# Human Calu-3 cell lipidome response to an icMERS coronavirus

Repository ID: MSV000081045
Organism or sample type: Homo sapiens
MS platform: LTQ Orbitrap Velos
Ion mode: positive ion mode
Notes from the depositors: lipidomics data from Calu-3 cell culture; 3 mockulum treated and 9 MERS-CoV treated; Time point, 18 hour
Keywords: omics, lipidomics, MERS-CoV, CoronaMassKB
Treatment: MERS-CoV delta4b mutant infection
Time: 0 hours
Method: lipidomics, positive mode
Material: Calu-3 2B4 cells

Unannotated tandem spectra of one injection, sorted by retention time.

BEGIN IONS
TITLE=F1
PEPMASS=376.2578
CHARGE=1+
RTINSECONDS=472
209.089 12
275.223 5
292.287 7
293.212 100
302.196 48
358.273 67
END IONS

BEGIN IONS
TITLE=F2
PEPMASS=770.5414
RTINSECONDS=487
393.196 31
395.420 48
465.385 57
466.407 65
485.336 29
486.344 46
487.379 29
538.816 41
563.825 40
685.558 32
735.292 36
739.390 27
752.609 100
753.573 96
END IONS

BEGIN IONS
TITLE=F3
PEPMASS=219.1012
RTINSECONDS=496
121.069 4
135.013 21
149.079 6
159.053 5
161.206 6
163.207 4
175.187 6
177.184 9
178.041 4
191.140 100
192.160 44
201.185 22
209.173 13
210.210 7
END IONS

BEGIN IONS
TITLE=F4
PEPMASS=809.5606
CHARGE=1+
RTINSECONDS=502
239.157 14
398.368 63
399.213 22
434.308 100
603.719 28
624.496 35
704.123 16
709.407 14
723.376 28
725.289 20
747.853 18
766.302 22
791.031 16
791.910 32
END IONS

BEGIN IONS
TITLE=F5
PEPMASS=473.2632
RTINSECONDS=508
289.283 10
323.251 12
353.094 13
374.250 100
388.233 21
399.068 14
413.231 22
415.354 29
417.292 21
437.377 16
441.264 14
454.719 33
455.507 35
456.369 23
END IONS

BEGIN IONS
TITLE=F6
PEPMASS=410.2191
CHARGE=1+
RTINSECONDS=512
281.240 9
308.184 29
309.168 88
320.368 10
326.168 33
327.209 57
336.198 64
337.306 14
349.387 11
357.369 18
375.378 12
391.406 27
392.314 100
393.336 48
END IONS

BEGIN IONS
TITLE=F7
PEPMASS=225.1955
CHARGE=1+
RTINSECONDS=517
105.056 8
109.133 10
113.116 10
123.073 18
137.145 10
149.136 15
161.148 7
165.084 10
167.109 19
169.130 14
179.136 20
189.171 36
197.167 21
207.090 100
END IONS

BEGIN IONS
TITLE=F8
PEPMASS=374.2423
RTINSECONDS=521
107.041 12
123.082 11
140.026 12
169.058 18
290.167 55
291.182 17
311.272 25
317.210 14
318.233 38
328.288 15
329.390 11
355.259 74
356.232 100
357.257 85
END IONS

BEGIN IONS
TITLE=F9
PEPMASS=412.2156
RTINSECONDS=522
255.193 9
327.099 22
328.139 45
329.153 65
330.347 9
336.277 16
337.257 29
338.187 55
351.307 24
375.364 11
377.402 11
393.343 55
394.278 100
395.249 52
END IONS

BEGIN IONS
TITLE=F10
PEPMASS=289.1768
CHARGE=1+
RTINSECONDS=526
106.128 42
107.125 10
149.102 18
151.166 7
167.192 8
217.170 6
227.229 28
228.290 8
229.208 8
231.175 12
233.190 9
243.301 11
247.165 7
271.244 100
END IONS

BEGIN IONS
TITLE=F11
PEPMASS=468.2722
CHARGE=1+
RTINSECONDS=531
171.148 22
320.283 18
365.229 25
383.159 20
384.329 29
387.335 20
392.260 19
408.254 25
410.373 95
433.505 23
436.268 21
450.383 90
451.376 100
459.495 40
END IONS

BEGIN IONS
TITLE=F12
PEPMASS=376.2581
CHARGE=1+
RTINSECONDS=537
209.104 10
292.245 8
293.214 100
302.219 51
358.341 58
END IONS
